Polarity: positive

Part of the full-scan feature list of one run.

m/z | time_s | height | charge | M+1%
155.155 | 147 | 2.7e4 | 1 | 10
220.132 | 147 | 1.8e4 | 1 | 13
174.021 | 150 | 1.8e4 | 1 | 6
128.019 | 150 | 1.4e4 | - | -
214.920 | 151 | 9.0e5 | 1 | 4
84.960 | 151 | 8.1e5 | - | -
186.925 | 151 | 1.7e5 | - | -
344.879 | 151 | 1.6e5 | - | -
298.045 | 151 | 5.9e4 | - | -
88.953 | 151 | 2.1e4 | - | -
198.941 | 151 | 1.5e4 | - | -
167.012 | 151 | 2.2e4 | - | -
510.585 | 152 | 7.5e4 | 3 | 81
349.184 | 153 | 5.9e4 | 1 | 12
344.227 | 153 | 1.9e4 | 1 | 15
327.200 | 154 | 2.4e4 | 1 | 14
709.937 | 156 | 7.0e4 | - | -
710.078 | 156 | 7.0e4 | - | -
710.220 | 156 | 5.1e4 | - | -
709.795 | 156 | 4.8e4 | 1 | 6
828.091 | 156 | 4.3e4 | 1 | 5
827.922 | 156 | 3.2e4 | 3 | 137
828.421 | 156 | 3.1e4 | - | -
710.362 | 156 | 2.9e4 | - | -
621.320 | 156 | 2.2e4 | - | -
709.652 | 156 | 2.0e4 | 1 | 36
621.448 | 156 | 1.9e4 | - | -
710.507 | 156 | 1.6e4 | - | -
621.196 | 156 | 1.5e4 | 2 | 56
621.572 | 156 | 1.4e4 | - | -
652.804 | 157 | 1.9e4 | 2 | 63
316.212 | 157 | 2.5e5 | 1 | 13
390.603 | 159 | 1.7e4 | - | -
390.802 | 159 | 1.7e4 | - | -
393.208 | 160 | 4.0e4 | 1 | 13
388.253 | 160 | 2.6e4 | 1 | 16
617.362 | 162 | 1.6e4 | 1 | 23
291.145 | 162 | 7.6e4 | 1 | 15
511.757 | 164 | 1.6e4 | - | -
282.171 | 165 | 1.0e6 | 1 | 11
478.490 | 165 | 1.6e4 | - | -
478.236 | 165 | 1.6e4 | 2 | 62
432.280 | 165 | 3.3e4 | - | -
437.235 | 165 | 3.2e4 | 1 | 15
599.389 | 166 | 1.9e4 | 1 | 25
255.942 | 167 | 1.4e4 | - | -
255.945 | 168 | 1.5e4 | - | -
476.305 | 170 | 2.8e4 | 1 | 19
481.260 | 170 | 2.0e4 | 1 | 17
565.603 | 172 | 2.1e4 | 3 | 86
393.201 | 173 | 1.1e5 | 2 | 37
393.452 | 173 | 9.7e4 | - | -
523.934 | 173 | 5.8e4 | 3 | 83
393.955 | 173 | 1.4e4 | - | -
520.332 | 175 | 1.9e4 | - | -
255.945 | 178 | 1.4e4 | - | -
564.358 | 178 | 1.5e4 | 1 | 21
459.479 | 179 | 2.8e4 | - | -
459.232 | 179 | 2.5e4 | 2 | 63
214.920 | 181 | 8.5e5 | 1 | 4
84.960 | 181 | 7.6e5 | - | -
344.879 | 181 | 1.5e5 | - | -
298.045 | 181 | 4.4e4 | - | -
88.953 | 181 | 2.0e4 | - | -
125.987 | 183 | 2.0e5 | - | -
97.992 | 183 | 4.8e4 | - | -
258.215 | 184 | 8.4e4 | 2 | 32
515.419 | 184 | 3.2e4 | 1 | 29
243.206 | 187 | 1.5e4 | 1 | 12
470.761 | 188 | 5.1e4 | 2 | 48
273.166 | 189 | 1.5e4 | 1 | 16
229.139 | 189 | 1.6e4 | 1 | 11
239.088 | 190 | 5.3e4 | 1 | 9
229.142 | 190 | 1.4e4 | - | -
182.191 | 190 | 8.0e4 | 1 | 11
431.164 | 192 | 5.1e4 | 1 | 15
430.242 | 193 | 1.7e4 | - | -
339.046 | 196 | 6.6e4 | 1 | 14
450.039 | 196 | 4.0e4 | 1 | 14
215.048 | 196 | 3.8e4 | - | -
259.203 | 196 | 1.9e4 | 1 | 14
185.114 | 200 | 2.5e4 | - | -
779.522 | 200 | 2.1e4 | - | -
714.644 | 200 | 2.1e4 | - | -
779.703 | 201 | 1.8e4 | - | -
779.613 | 201 | 2.2e4 | - | -
240.150 | 201 | 1.9e4 | - | -
276.041 | 202 | 8.2e4 | 1 | 9
254.060 | 202 | 5.5e4 | 1 | 10
203.063 | 206 | 1.5e4 | 1 | 12
296.069 | 209 | 2.9e4 | 1 | 12
318.052 | 209 | 1.4e4 | 1 | 12
214.920 | 211 | 9.4e5 | 1 | 4
84.960 | 211 | 7.7e5 | - | -
298.045 | 211 | 4.7e4 | - | -
362.891 | 211 | 2.9e4 | - | -
198.941 | 211 | 1.5e4 | - | -
255.945 | 211 | 1.6e4 | - | -
571.223 | 212 | 3.1e4 | 1 | 22
218.212 | 213 | 7.9e4 | 1 | 11
